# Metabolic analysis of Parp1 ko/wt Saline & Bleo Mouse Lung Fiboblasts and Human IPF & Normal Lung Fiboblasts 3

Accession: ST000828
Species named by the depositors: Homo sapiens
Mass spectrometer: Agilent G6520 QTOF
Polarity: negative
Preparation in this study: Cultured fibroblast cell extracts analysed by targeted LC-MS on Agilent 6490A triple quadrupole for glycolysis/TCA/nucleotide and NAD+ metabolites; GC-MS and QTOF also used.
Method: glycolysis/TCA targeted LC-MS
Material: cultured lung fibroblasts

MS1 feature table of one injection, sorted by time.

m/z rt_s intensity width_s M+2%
299.004 672 8.2e2 5 -
276.060 672 5.7e2 14 -
221.015 673 8.2e2 9 -
216.085 673 7.2e2 15 -
728.994 673 7.1e2 24 -
305.019 673 6.7e2 42 -
437.210 675 1.5e3 13 -
193.051 675 9.4e2 18 -
347.142 676 1.2e3 12 -
1008.002 676 6.3e2 17 -
340.106 678 1.8e3 16 -
284.267 678 1.3e3 24 -
982.299 678 1.0e3 10 -
197.805 678 8.9e2 27 -
144.065 678 6.7e2 20 -
249.976 678 5.7e2 20 -
347.146 679 1.4e3 11 -
210.039 679 6.1e2 12 -
279.061 680 1.3e3 13 -
215.034 680 8.7e2 6 -
279.058 681 1.3e3 13 -
257.078 681 9.7e2 18 -
201.964 681 8.1e2 10 -
152.995 682 8.9e2 15 -
426.161 682 7.3e2 20 -
345.085 682 6.1e2 16 -
301.999 683 8.2e2 12 -
192.956 683 6.9e2 11 -
94.925 683 5.9e2 14 -
1005.974 684 9.1e2 26 -
176.048 685 1.2e3 35 -
171.135 685 9.5e2 15 -
187.991 685 9.1e2 14 -
248.045 685 7.8e2 12 -
157.122 686 1.8e3 262 -
158.081 686 5.8e2 22 -
241.216 688 1.4e3 44 -
345.090 692 6.8e2 14 -
171.138 693 1.0e3 28 -
72.045 694 7.7e2 9 -
74.025 696 1.8e3 12 -
269.248 696 6.3e2 15 -
116.069 697 1.0e3 18 -
958.241 699 7.7e2 17 -
253.212 699 6.5e2 11 -
244.093 699 6.3e2 26 -
345.088 699 6.0e2 14 -
227.201 700 1.2e3 57 -
197.808 700 6.9e2 13 -
203.066 701 1.7e3 15 -
1005.965 701 9.8e2 34 -
204.084 702 9.2e2 7 -
169.061 703 8.7e2 10 -
215.039 703 6.5e2 8 -
174.990 705 6.4e2 36 -
203.018 705 6.0e2 9 -
211.000 706 1.6e3 17 -
245.032 706 9.1e2 14 -
248.042 706 6.2e2 31 -
143.095 707 1.2e3 9 -
131.045 707 6.6e2 20 -
235.180 707 6.5e2 55 -
155.048 709 1.5e3 12 -
281.248 709 1.2e3 37 -
116.072 709 7.7e2 11 -
121.033 709 7.7e2 5 -
210.929 711 5.8e2 10 -
195.810 712 6.2e2 29 -
203.021 713 6.5e2 19 -
174.054 714 8.6e2 9 -
129.091 714 6.5e2 39 -
709.942 714 6.4e2 67 -
121.031 715 9.8e2 9 -
196.072 715 9.4e2 21 -
203.018 716 6.7e2 22 -
208.934 717 1.3e3 31 -
193.053 717 1.2e3 91 -
176.042 721 1.0e3 20 -
143.108 723 1.1e3 12 -
121.029 723 1.0e3 18 -
210.932 724 8.4e2 7 -
197.806 724 7.1e2 18 -
232.923 725 1.4e3 71 -
241.217 725 1.2e3 42 -
131.042 725 5.9e2 9 -
171.137 726 1.0e3 29 -
150.885 726 1.0e3 19 -
121.033 728 7.9e2 8 -
218.104 729 7.6e2 6 -
152.883 730 8.1e2 26 -
268.799 731 7.1e2 37 -
258.848 731 7.1e2 8 -
256.851 732 6.7e2 17 -
225.097 733 9.3e2 5 -
165.040 734 1.3e3 21 -
266.804 735 5.8e2 29 -
984.000 736 1.5e3 43 -
581.955 736 1.4e3 19 -
263.017 736 6.8e2 6 -
235.181 736 6.0e2 16 -
